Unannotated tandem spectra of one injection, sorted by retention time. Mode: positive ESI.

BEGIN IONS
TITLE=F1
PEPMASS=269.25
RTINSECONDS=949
95.0878 50
109.0960 97
111.1326 57
123.1417 139
127.0963 82
137.1417 109
149.1521 80
151.1442 48
163.0945 63
165.2132 52
167.1660 70
177.2037 53
209.1456 74
213.2006 70
223.2211 90
227.1647 63
233.1882 628
251.1762 999
END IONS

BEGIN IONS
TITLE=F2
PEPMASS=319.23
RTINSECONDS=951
137.1496 56
149.0848 140
151.1271 103
165.1460 43
179.1770 73
191.1097 61
197.1182 308
217.1536 221
235.2213 49
263.1501 82
273.2565 98
301.2325 999
END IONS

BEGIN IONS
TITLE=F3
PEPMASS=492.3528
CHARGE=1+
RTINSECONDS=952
379.3366 134
380.2446 134
392.8627 135
405.2222 999
474.3671 119
475.2681 91
483.7529 91
END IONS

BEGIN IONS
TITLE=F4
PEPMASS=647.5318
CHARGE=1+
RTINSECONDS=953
140.1431 124
406.2234 8
460.4106 9
462.2844 8
489.2962 13
507.3069 13
508.3953 61
526.4586 13
534.4107 9
535.4068 53
545.3587 14
563.3685 187
591.3628 18
600.5311 45
629.5218 9
647.5300 999
END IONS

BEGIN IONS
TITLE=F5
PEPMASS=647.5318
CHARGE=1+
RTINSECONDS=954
140.0676 49
396.3613 51
462.2088 41
508.3641 700
526.4213 106
534.3441 42
535.3937 999
536.4223 47
545.3824 203
546.4512 86
547.5836 69
563.3671 598
564.4290 75
591.3762 88
600.5446 306
629.4839 441
630.4122 90
END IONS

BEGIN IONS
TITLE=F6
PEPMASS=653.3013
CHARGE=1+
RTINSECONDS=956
541.2106 176
579.3322 88
597.3138 999
635.3889 88
END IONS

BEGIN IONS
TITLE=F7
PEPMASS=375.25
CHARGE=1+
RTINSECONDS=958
259.1266 325
274.1685 710
290.3214 41
291.1796 999
292.1716 68
317.2240 167
318.1707 196
331.2711 57
357.2464 106
END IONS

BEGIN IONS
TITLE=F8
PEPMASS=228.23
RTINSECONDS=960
97.1247 66
129.0850 43
166.1926 50
170.1567 78
192.2051 78
193.1573 783
210.1619 333
211.1658 999
END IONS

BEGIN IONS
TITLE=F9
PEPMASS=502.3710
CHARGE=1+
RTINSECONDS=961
361.2874 422
373.1690 165
484.4456 164
485.3854 999
END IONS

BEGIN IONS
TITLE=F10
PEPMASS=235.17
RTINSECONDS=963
95.1079 88
97.1200 200
111.1046 124
113.1495 109
123.1007 137
135.1639 141
137.1065 207
149.1548 72
151.0758 478
161.2018 306
163.1132 45
165.1084 536
167.1292 62
179.1535 421
189.1921 118
193.1160 163
207.1742 205
217.1787 999
END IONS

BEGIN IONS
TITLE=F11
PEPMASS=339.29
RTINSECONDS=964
151.1543 67
275.2794 46
283.1164 873
293.3371 141
303.2622 96
321.2644 999
END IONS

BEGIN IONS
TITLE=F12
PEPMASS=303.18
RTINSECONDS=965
123.1544 58
135.0887 106
149.0602 203
163.2040 127
190.8630 373
201.1222 101
205.1056 74
219.1443 157
229.1796 82
233.2461 105
243.1790 113
245.2693 82
246.9476 944
257.2629 95
267.1226 69
275.2849 75
285.1982 999
286.2149 58
END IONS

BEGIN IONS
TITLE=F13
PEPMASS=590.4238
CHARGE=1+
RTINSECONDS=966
121.0645 262
131.0700 52
133.0858 999
147.0802 148
149.0958 73
163.1115 41
165.0909 357
177.1119 262
191.1064 61
209.1169 175
247.2054 551
273.2210 64
291.2314 895
335.2574 60
447.2578 71
END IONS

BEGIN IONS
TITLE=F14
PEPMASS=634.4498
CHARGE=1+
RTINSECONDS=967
121.0645 213
131.0701 53
133.0856 999
135.0806 45
147.0802 157
149.0958 73
163.1116 54
165.0907 278
177.1117 229
184.0731 98
191.1064 48
193.1219 56
209.1168 129
247.2053 562
273.2210 72
291.2313 894
335.2578 55
END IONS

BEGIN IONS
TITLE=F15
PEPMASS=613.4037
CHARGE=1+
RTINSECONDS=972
166.2021 73
198.2433 112
216.0975 184
298.1839 999
299.1894 75
399.3199 775
416.2351 326
481.4223 704
482.4649 71
486.5250 85
501.5202 193
538.3672 189
539.3732 83
555.3729 68
557.3398 99
583.3250 118
595.5536 268
596.4609 253
END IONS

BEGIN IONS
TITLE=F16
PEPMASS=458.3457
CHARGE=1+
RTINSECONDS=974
103.0385 491
121.0644 662
133.0855 831
147.0800 115
165.0906 948
177.1119 143
209.1167 378
227.1273 106
233.1895 47
247.2049 296
271.1534 86
277.2160 70
291.2310 431
315.1792 999
441.3210 64
END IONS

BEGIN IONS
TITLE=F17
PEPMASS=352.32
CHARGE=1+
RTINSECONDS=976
95.0850 324
97.1007 72
109.1008 285
121.1007 73
123.1165 252
135.1165 55
137.1322 140
141.1270 95
142.1588 108
151.1475 62
161.1322 87
195.1741 61
251.2000 53
299.2730 59
307.2983 59
317.2833 207
335.2937 999
352.3222 212
END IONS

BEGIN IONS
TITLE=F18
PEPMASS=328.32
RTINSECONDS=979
187.1688 223
206.1827 72
252.9669 48
269.1885 176
300.3676 49
310.3249 999
311.2370 409
END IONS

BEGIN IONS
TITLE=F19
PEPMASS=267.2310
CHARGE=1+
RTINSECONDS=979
95.0851 699
97.1008 214
98.9838 266
109.1009 717
111.1166 187
113.0593 509
121.1007 186
123.0803 218
123.1166 627
137.0958 211
137.1323 854
141.0907 187
151.1478 463
165.1270 342
179.1428 375
183.1377 451
249.2209 548
267.2311 999
END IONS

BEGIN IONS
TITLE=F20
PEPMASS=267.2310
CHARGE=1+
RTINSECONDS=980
109.0705 82
111.1113 44
123.0740 112
137.1617 102
151.1418 103
155.0975 59
165.1495 141
169.1018 53
179.1322 54
183.1332 144
193.1351 48
197.1062 56
209.2358 72
211.0606 125
221.1945 137
231.1826 173
249.2224 999
END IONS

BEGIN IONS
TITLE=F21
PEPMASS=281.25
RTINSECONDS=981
109.1054 73
123.1522 93
137.1634 76
139.1641 51
149.0579 62
151.1320 82
165.1292 67
197.1436 60
205.1727 102
206.1310 69
207.1110 210
223.1848 205
225.1760 60
235.2198 72
245.2373 295
246.2970 61
263.2153 999
264.2163 137
END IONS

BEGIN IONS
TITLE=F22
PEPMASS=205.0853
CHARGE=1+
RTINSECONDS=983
135.1375 416
149.1102 999
163.1478 193
177.1241 155
187.2050 169
END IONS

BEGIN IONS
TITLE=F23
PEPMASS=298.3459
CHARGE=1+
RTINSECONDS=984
239.2782 29
262.2667 62
263.1746 83
270.2363 263
280.2628 649
281.2180 254
298.3457 999
END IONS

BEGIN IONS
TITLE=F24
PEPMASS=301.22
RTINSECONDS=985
135.1148 88
149.1454 286
173.1479 410
175.1396 150
179.1547 148
189.1818 161
201.1529 163
203.2362 95
217.1222 999
227.2033 104
231.2345 152
240.2727 94
245.1347 310
255.1736 993
264.0345 108
273.2701 109
283.2318 890
284.2018 97
END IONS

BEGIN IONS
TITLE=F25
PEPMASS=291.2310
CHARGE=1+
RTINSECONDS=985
95.0851 119
109.1008 213
121.1008 102
123.1165 128
135.1165 73
137.1323 61
147.1165 208
149.0596 90
149.1320 78
163.1479 65
167.1431 59
179.1064 112
195.1376 96
245.2261 157
249.1844 62
255.2104 168
273.2208 605
291.2309 999
END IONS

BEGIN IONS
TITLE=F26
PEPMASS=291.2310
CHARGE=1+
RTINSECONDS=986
109.1220 41
147.0864 62
151.1006 50
235.1408 74
245.1945 120
255.2049 121
273.2131 999
END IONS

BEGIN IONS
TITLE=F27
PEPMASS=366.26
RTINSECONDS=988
123.1351 47
149.0966 52
240.2962 46
250.2747 42
297.1142 302
306.3125 89
310.2262 60
320.3026 45
324.3831 41
330.3754 184
331.3511 95
338.3683 93
348.3084 999
349.2936 448
END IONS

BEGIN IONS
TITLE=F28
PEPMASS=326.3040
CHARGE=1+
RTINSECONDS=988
284.2943 152
298.3097 771
326.3048 999
END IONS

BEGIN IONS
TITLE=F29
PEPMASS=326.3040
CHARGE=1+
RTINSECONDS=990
183.0558 387
256.1938 56
270.2273 47
284.3145 139
291.2788 89
298.2888 999
308.2713 416
309.2610 347
END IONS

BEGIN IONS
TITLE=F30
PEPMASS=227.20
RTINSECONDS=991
89.0947 62
121.1095 46
133.1592 180
135.1739 41
139.1425 70
165.0849 556
167.1552 54
169.1532 419
181.1547 91
191.1945 620
199.1031 41
209.1716 999
END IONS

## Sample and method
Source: Homo sapiens
Acquired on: LTQ Orbitrap Velos
Run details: time: 36 h; method: lipidomics, positive mode, HSS T3 column, LTQ Orbitrap Velos; treatment: icMERS-CoV infection; material: primary human microvascular endothelial cells; extract: MPLEx chloroform phase (lipids)
Study: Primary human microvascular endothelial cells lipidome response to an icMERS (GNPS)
